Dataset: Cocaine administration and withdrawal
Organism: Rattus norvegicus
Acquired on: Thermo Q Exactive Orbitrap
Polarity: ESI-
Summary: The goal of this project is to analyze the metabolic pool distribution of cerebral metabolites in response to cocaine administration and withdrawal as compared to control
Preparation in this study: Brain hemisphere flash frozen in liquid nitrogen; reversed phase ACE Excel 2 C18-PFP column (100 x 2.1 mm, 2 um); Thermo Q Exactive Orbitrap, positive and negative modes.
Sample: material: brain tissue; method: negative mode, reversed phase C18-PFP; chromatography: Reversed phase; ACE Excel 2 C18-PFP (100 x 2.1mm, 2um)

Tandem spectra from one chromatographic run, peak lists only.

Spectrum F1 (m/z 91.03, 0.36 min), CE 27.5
(90.89,100)
(71.03,6)
(88.93,3)
(59.03,3)

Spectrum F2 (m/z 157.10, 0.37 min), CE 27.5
(157.08,100)
(139.05,9)
(113.05,8)
(99.06,2)
(114.00,2)
(127.28,2)
(138.18,1)
(114.86,1)
(100.93,1)
(112.08,1)

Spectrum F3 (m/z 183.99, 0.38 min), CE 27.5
(139.12,100)
(165.08,75)
(88.93,49)
(69.02,19)
(166.18,18)
(101.07,17)
(140.08,14)
(109.07,13)
(141.03,10)
(97.05,10)

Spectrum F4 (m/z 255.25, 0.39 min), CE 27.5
(236.75,100)
(255.19,30)
(237.94,19)
(193.12,12)
(211.37,8)
(144.24,7)
(210.03,6)
(226.81,4)
(155.79,3)
(98.71,2)

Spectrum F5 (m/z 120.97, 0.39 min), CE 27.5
(120.96,100)
(77.02,5)

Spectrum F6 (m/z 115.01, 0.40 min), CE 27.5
(114.95,100)
(71.04,1)
(96.98,1)

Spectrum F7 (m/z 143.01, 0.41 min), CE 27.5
(142.94,100)
(124.96,7)
(98.88,6)
(96.79,2)
(97.95,1)
(113.95,1)
(101.95,1)
(114.94,1)

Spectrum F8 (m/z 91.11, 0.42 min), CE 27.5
(90.97,100)
(70.91,8)
(89.13,5)
(59.00,3)

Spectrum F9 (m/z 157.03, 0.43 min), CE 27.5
(156.99,100)
(113.09,6)
(139.07,4)
(95.00,2)
(138.18,1)
(115.07,1)
(112.11,1)
(100.93,1)

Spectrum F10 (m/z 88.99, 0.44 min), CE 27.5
(89.00,100)
(87.94,5)

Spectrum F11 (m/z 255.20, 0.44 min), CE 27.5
(236.86,100)
(237.94,30)
(255.30,30)
(226.93,16)
(211.00,16)
(246.11,11)
(235.81,6)
(192.04,6)
(244.97,5)
(212.38,5)

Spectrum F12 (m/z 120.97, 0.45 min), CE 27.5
(120.97,100)
(77.02,3)

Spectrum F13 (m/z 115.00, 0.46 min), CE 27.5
(114.99,100)
(70.97,2)
(97.00,1)

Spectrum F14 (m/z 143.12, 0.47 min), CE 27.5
(143.05,100)
(124.92,6)
(99.09,3)
(112.84,1)
(114.03,1)
(86.98,1)

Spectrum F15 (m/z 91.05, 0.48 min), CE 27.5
(90.96,100)
(71.06,5)
(58.96,5)
(88.89,4)

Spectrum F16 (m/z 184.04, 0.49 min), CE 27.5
(165.02,100)
(139.05,94)
(88.95,65)
(141.11,34)
(101.03,33)
(154.80,23)
(167.02,23)
(109.04,20)
(125.95,18)
(93.06,15)

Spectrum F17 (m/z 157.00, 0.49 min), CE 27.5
(157.08,100)
(139.09,9)
(112.95,8)
(95.13,1)
(111.34,1)
(98.90,1)
(127.11,1)
(116.87,1)
(129.11,1)
(86.94,1)

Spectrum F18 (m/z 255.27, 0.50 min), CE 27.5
(236.94,100)
(255.52,35)
(210.84,19)
(237.96,11)
(245.12,10)
(209.03,9)
(240.17,7)
(181.90,6)
(229.21,6)
(212.09,5)

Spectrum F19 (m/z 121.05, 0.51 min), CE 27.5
(120.91,100)
(76.89,3)
(93.00,1)

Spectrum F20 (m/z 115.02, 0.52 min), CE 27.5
(114.94,100)
(70.99,2)
(97.08,1)

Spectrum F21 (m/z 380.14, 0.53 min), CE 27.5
(282.06,100)
(362.05,15)
(336.02,12)
(283.12,11)
(158.94,11)
(360.95,4)
(264.06,4)
(335.14,3)
(362.93,3)
(181.03,3)

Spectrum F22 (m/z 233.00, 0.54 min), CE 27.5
(144.91,100)
(170.92,21)
(214.95,5)
(126.98,2)

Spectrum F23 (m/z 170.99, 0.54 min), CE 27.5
(126.92,100)
(171.12,3)

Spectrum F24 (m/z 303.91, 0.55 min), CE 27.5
(286.02,100)
(157.01,40)
(285.16,32)
(145.98,12)
(242.10,9)
(112.86,7)
(170.97,3)
(216.07,3)

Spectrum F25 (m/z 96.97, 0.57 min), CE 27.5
(96.81,100)
(78.98,1)

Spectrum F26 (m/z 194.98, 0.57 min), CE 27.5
(176.95,100)
(96.90,7)

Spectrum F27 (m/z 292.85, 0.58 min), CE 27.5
(194.89,100)

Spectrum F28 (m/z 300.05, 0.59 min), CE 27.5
(199.00,100)
(281.94,93)
(96.96,55)
(264.03,15)
(201.04,14)
(184.00,9)
(180.92,3)

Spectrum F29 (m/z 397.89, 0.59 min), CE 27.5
(300.18,100)

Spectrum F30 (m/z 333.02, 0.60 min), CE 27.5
(152.93,100)
(240.88,63)
(241.98,3)
(153.99,2)
